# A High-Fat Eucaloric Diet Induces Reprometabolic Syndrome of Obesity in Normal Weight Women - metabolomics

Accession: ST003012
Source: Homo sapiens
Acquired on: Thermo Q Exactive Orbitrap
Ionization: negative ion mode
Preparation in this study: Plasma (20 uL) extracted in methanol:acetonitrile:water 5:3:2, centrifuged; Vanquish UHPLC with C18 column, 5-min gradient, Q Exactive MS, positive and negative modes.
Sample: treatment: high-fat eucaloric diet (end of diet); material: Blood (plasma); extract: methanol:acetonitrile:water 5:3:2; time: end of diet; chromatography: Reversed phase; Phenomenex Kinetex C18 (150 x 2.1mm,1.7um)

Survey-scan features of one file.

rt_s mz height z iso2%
223 277.004 6.5e4 - -
223 76.987 6.3e4 - -
223 263.105 1.1e5 - -
223 163.098 7.4e4 - -
223 244.084 9.0e4 - -
223 213.097 5.4e4 - -
224 205.966 1.5e5 - -
224 128.009 8.6e4 - -
224 192.088 8.0e4 - -
224 175.081 7.5e4 - -
224 174.933 1.1e5 - -
224 100.924 8.7e4 - -
224 258.100 8.0e4 - -
224 150.049 6.8e4 - -
224 153.030 6.3e4 - -
224 125.928 6.2e4 - -
224 139.061 5.8e4 - -
224 203.068 9.8e4 - -
224 148.087 8.4e4 - -
224 467.287 7.8e4 - -
224 178.066 7.1e4 - -
224 147.075 6.8e4 - -
224 126.066 6.6e4 - -
224 231.088 6.3e4 - -
224 112.003 5.2e4 - -
225 159.938 4.9e5 - -
225 346.993 4.2e5 - -
225 191.057 3.9e5 - -
225 133.040 3.6e5 - -
225 243.100 3.5e5 - -
225 187.081 2.7e5 - -
225 156.944 2.3e5 - -
225 132.922 2.2e5 - -
225 885.551 2.2e5 1 -
225 182.950 2.1e5 - -
225 164.065 1.9e5 - -
225 226.073 1.6e5 - -
225 257.116 1.5e5 - -
225 195.067 1.5e5 - -
225 217.073 1.4e5 - -
225 201.957 1.3e5 - -
225 219.088 1.3e5 - -
225 140.939 1.3e5 - -
225 215.093 1.1e5 - -
225 269.116 1.1e5 - -
225 265.121 1.1e5 - -
225 236.094 1.1e5 - -
225 160.087 9.4e4 - -
225 185.074 9.4e4 - -
225 168.077 9.1e4 - -
225 262.988 8.9e4 - -
225 176.065 8.9e4 - -
225 259.095 8.7e4 - -
225 534.354 8.5e4 - -
225 309.122 8.4e4 - -
225 186.067 8.3e4 - -
225 280.095 8.2e4 - -
225 180.033 7.7e4 - -
225 246.100 7.5e4 - -
225 151.070 7.5e4 - -
225 206.076 7.3e4 - -
225 139.070 7.2e4 - -
225 284.127 6.8e4 - -
225 245.116 6.8e4 - -
225 207.088 6.7e4 - -
225 169.061 6.3e4 - -
225 121.039 4.4e5 - -
225 164.046 3.8e5 - -
225 67.029 3.2e5 - -
225 79.029 2.4e5 - -
225 81.044 2.4e5 - -
225 134.893 2.3e5 - -
225 898.492 1.8e5 1 -
225 194.049 1.7e5 - -
225 100.039 1.5e5 - -
225 112.050 1.5e5 - -
225 595.495 1.4e5 - -
225 137.071 9.5e4 - -
225 66.016 9.3e4 - -
225 92.013 9.2e4 - -
225 417.341 6.5e4 - -
225 220.084 8.1e4 - -
226 93.398 5.3e4 - -
226 866.593 4.6e5 1 20
226 776.560 4.4e5 1 38
226 864.577 2.2e5 1 -
226 790.539 1.4e5 1 -
226 794.571 1.3e5 1 -
226 724.530 8.6e4 - -
226 816.577 6.0e4 - -
226 86.062 4.0e4 - -
226 93.511 4.0e4 - -
227 742.540 4.0e5 1 17
227 160.935 3.6e5 - -
227 716.525 2.4e5 1 -
227 257.847 7.6e4 - -
227 201.906 7.4e4 - -
227 161.935 4.3e4 - -
227 900.496 3.0e4 - -
227 256.846 2.9e5 - -
227 351.203 1.6e5 - -
227 102.955 1.2e5 - -
227 470.152 1.1e5 - -
227 252.904 1.0e5 - -
227 908.565 9.0e4 - -
227 164.034 7.5e4 - -
227 167.020 7.0e4 - -
227 174.886 6.4e4 - -
227 185.915 5.8e4 - -
227 189.016 4.3e4 - -
227 320.891 3.9e4 - -
227 832.608 3.5e4 - -
227 91.002 4.0e5 - -
227 285.084 3.7e5 - -
227 850.561 3.3e5 1 -
227 180.972 3.1e5 - -
227 248.961 2.7e5 - -
227 894.549 2.3e5 1 -
227 173.056 2.1e5 - -
227 91.842 1.4e5 - -
227 524.279 1.4e5 - -
227 316.948 1.2e5 - -
227 857.676 9.6e4 - -
227 330.964 8.9e4 - -
227 634.335 8.2e4 - -
227 129.975 7.9e4 - -
227 102.018 7.6e4 - -
227 802.561 7.1e4 - -
227 876.577 6.8e4 - -
227 830.594 6.7e4 1 -
227 804.577 6.6e4 - -
227 130.050 6.4e4 - -
227 920.564 5.5e4 - -
227 91.841 5.4e4 - -
227 274.886 5.4e4 - -
227 202.047 5.3e4 - -
227 144.066 4.3e4 - -
227 824.545 3.9e4 - -
227 104.953 3.6e4 - -
227 242.176 3.5e4 - -
228 101.932 2.6e5 - -
228 196.022 2.6e5 - -
228 71.012 2.1e5 - -
228 128.958 2.0e5 - -
228 262.976 1.8e5 - -
228 145.923 1.6e5 - -
228 194.988 1.5e5 - -
228 387.115 1.4e5 - -
228 98.938 1.1e5 - -
228 461.965 1.0e5 - -
228 154.996 9.6e4 - -
228 341.109 9.3e4 - -
228 478.295 9.0e4 - -
228 636.351 9.0e4 - -
228 159.040 8.8e4 - -
228 105.018 8.4e4 - -
228 216.062 8.0e4 - -
228 102.931 6.7e4 - -
228 142.928 6.4e4 - -
228 207.106 5.9e4 - -
228 142.050 5.5e4 - -
228 84.989 3.9e4 - -
228 528.311 3.6e4 - -
228 588.332 4.3e5 1 -
228 564.331 2.6e5 1 -
228 137.023 2.2e5 - -
228 480.310 1.1e5 - -
228 342.000 1.0e5 - -
228 117.054 7.4e4 - -
228 401.131 5.9e4 - -
228 131.070 5.8e4 - -
228 538.316 4.5e4 - -
228 810.530 4.5e4 - -
228 656.319 4.5e4 - -
228 162.019 3.3e4 - -
228 155.991 2.3e5 - -
228 172.997 1.4e5 - -
228 539.227 1.3e5 1 -
228 348.998 1.0e5 - -
228 650.367 6.4e4 - -
228 638.278 5.9e4 - -
228 666.400 4.0e4 - -
228 786.531 3.6e4 - -
228 272.821 3.3e4 - -
229 347.004 2.8e5 - -
229 348.001 2.4e5 - -
229 142.974 1.5e5 - -
229 146.024 6.8e4 - -
229 170.006 6.8e4 - -
229 115.002 5.6e4 - -
229 368.986 3.4e4 - -
229 241.075 3.1e4 - -
229 834.530 5.0e5 1 -
229 602.347 4.5e5 1 8
229 156.990 2.4e5 - -
229 578.347 1.9e5 - -
229 476.279 1.5e5 1 -
229 209.004 6.8e4 - -
229 871.692 6.0e4 - -
229 223.020 5.9e4 - -
229 664.383 5.9e4 - -
229 114.948 5.7e4 - -
229 648.351 5.1e4 - -
229 217.046 5.0e4 - -
229 164.071 5.0e4 - -
229 909.567 4.7e4 - -
229 182.950 4.3e4 - -
229 276.992 4.1e4 - -
229 552.332 4.1e4 - -
229 818.592 4.0e4 - -
229 506.326 3.9e4 - -
229 138.019 3.8e4 - -
229 144.045 3.6e4 - -
229 351.998 3.4e4 - -
229 342.998 3.2e4 - -
230 195.905 4.1e5 - -
230 272.884 1.8e5 - -
230 192.911 1.4e5 - -
230 156.944 1.3e5 - -
230 165.018 1.2e5 - -
230 792.579 9.2e4 - -
230 241.092 9.0e4 - -
230 171.138 6.0e4 - -
230 236.977 5.8e4 - -
230 142.943 5.5e4 - -
230 638.369 4.9e4 - -
230 183.934 3.6e4 - -
230 176.895 3.3e4 - -
230 137.966 3.1e4 - -
230 660.262 3.0e4 - -
230 119.034 4.6e5 - -
230 221.958 3.9e5 - -
230 143.070 9.5e4 - -
230 171.019 4.8e4 - -
230 302.964 4.6e4 - -
230 187.119 4.4e4 - -
230 215.010 8.5e4 - -
230 198.931 7.5e4 - -
230 213.085 5.8e4 - -
230 114.055 5.5e4 - -
230 269.213 4.2e4 - -
230 138.970 4.1e4 - -
230 652.384 4.0e4 - -
231 157.086 7.3e4 - -
231 199.170 3.9e4 - -
231 500.279 3.5e5 1 -
231 344.006 1.8e5 - -
231 88.039 1.1e5 - -
231 171.498 8.6e4 - -
231 640.294 6.8e4 - -
231 289.897 6.4e4 - -
231 241.145 6.3e4 - -
231 365.219 6.2e4 - -
231 339.928 4.0e4 - -
231 305.198 4.0e4 - -
231 175.098 2.9e4 - -
231 389.310 5.5e5 1 -
231 521.276 5.3e5 1 -
231 131.081 3.1e5 - -
231 271.941 2.2e5 - -
231 279.233 1.9e5 - -
231 299.099 1.9e5 - -
231 297.244 1.8e5 - -
231 171.102 1.5e5 - -
231 227.202 1.2e5 - -
231 145.061 1.2e5 - -
231 201.135 1.1e5 - -
231 122.071 1.1e5 - -
231 253.217 9.5e4 - -
231 268.114 9.4e4 2 -
231 295.228 8.8e4 - -
231 106.043 5.4e4 - -
231 201.957 5.4e4 - -
231 129.045 4.7e4 - -
231 241.217 4.3e4 - -
231 201.113 4.1e4 - -
231 187.081 3.3e4 - -
232 136.990 6.3e4 - -
232 203.030 5.4e4 - -
232 157.005 3.3e4 - -
232 260.134 4.7e4 - -
232 99.007 4.1e4 - -
232 103.002 1.7e5 - -
232 254.997 4.3e4 - -
232 232.975 3.3e4 - -
233 622.335 5.3e4 - -
233 299.045 4.3e4 - -
233 280.237 4.0e4 - -
233 83.032 3.9e4 - -
233 257.925 3.6e5 - -
233 177.967 3.5e5 - -
233 239.078 3.3e5 - -
233 116.923 2.5e5 - -
233 207.942 1.7e5 - -
233 612.262 1.3e5 1 -
233 219.851 1.1e5 - -
233 233.867 1.1e5 - -
233 244.925 7.9e4 - -
233 116.071 6.6e4 - -
233 238.969 6.6e4 - -
233 270.943 6.3e4 - -
233 608.319 5.2e4 - -
233 116.940 5.2e4 - -
233 290.964 4.7e4 - -
233 116.936 4.2e4 - -
233 175.861 3.3e4 - -
233 240.160 3.3e4 - -
233 236.971 5.0e5 - -
233 220.960 4.7e5 - -
233 222.956 1.7e5 - -
233 232.869 1.4e5 - -
233 176.970 1.3e5 - -
233 174.933 1.2e5 - -
233 202.026 1.1e5 - -
233 130.086 1.0e5 - -
233 228.064 7.0e4 - -
233 452.279 4.0e4 - -
233 213.935 3.7e4 - -
233 288.899 2.6e4 - -
234 242.080 6.3e4 - -
234 325.913 5.7e4 - -
234 121.039 5.4e5 - -
234 175.062 4.9e5 - -
234 111.019 4.7e5 - -
234 162.066 4.6e5 - -
234 186.078 4.4e5 - -
234 144.056 4.3e5 - -
234 146.071 4.1e5 - -
234 137.034 4.0e5 - -
234 140.045 4.0e5 - -
234 127.050 4.0e5 - -
234 149.046 3.8e5 - -
234 152.046 3.7e5 - -
234 139.050 3.7e5 - -
234 134.071 3.7e5 - -
234 177.077 3.5e5 - -
234 164.046 3.3e5 - -
234 189.078 3.0e5 - -
234 166.061 3.0e5 - -
234 119.024 3.0e5 - -
234 178.061 3.0e5 - -
234 160.051 2.9e5 - -
234 72.992 2.9e5 - -
234 135.066 2.8e5 - -
234 85.003 2.8e5 - -
234 135.055 2.8e5 - -
234 100.003 2.8e5 - -
234 154.061 2.6e5 - -
234 172.062 2.5e5 - -
234 133.040 2.5e5 - -
234 161.046 2.5e5 - -
234 179.057 2.5e5 - -
234 81.044 2.5e5 - -
234 126.030 2.5e5 - -
234 123.019 2.4e5 - -
234 84.008 2.4e5 - -
234 198.078 2.3e5 - -
234 146.035 2.3e5 - -
234 98.035 2.3e5 - -
234 111.055 2.2e5 - -
234 187.062 2.2e5 - -
234 138.030 2.1e5 - -
234 137.046 2.1e5 - -
234 150.030 2.0e5 - -
234 191.057 2.0e5 - -
234 151.050 2.0e5 - -
234 200.094 2.0e5 - -
234 202.073 2.0e5 - -
234 155.045 1.9e5 - -
234 169.061 1.9e5 - -
234 193.073 1.9e5 - -
234 151.061 1.9e5 - -
234 205.073 1.9e5 - -
234 120.019 1.9e5 - -
234 148.062 1.8e5 - -
234 94.040 1.8e5 - -
234 185.083 1.8e5 - -
234 160.062 1.8e5 - -
234 173.046 1.7e5 - -
234 190.073 1.7e5 - -
234 174.078 1.7e5 - -
234 143.045 1.7e5 - -
234 184.062 1.7e5 - -
234 102.018 1.6e5 - -
234 110.023 1.6e5 - -
234 216.089 1.6e5 - -
234 112.039 1.6e5 - -
234 142.040 1.6e5 - -
234 201.078 1.6e5 - -
234 158.071 1.6e5 - -
234 156.056 1.6e5 - -
234 87.019 1.6e5 - -
234 164.082 1.5e5 - -
234 112.050 1.5e5 - -
234 188.093 1.5e5 - -
234 174.066 1.4e5 - -
234 180.077 1.4e5 - -
234 213.089 1.4e5 - -
234 158.046 1.4e5 - -
234 135.030 1.4e5 - -
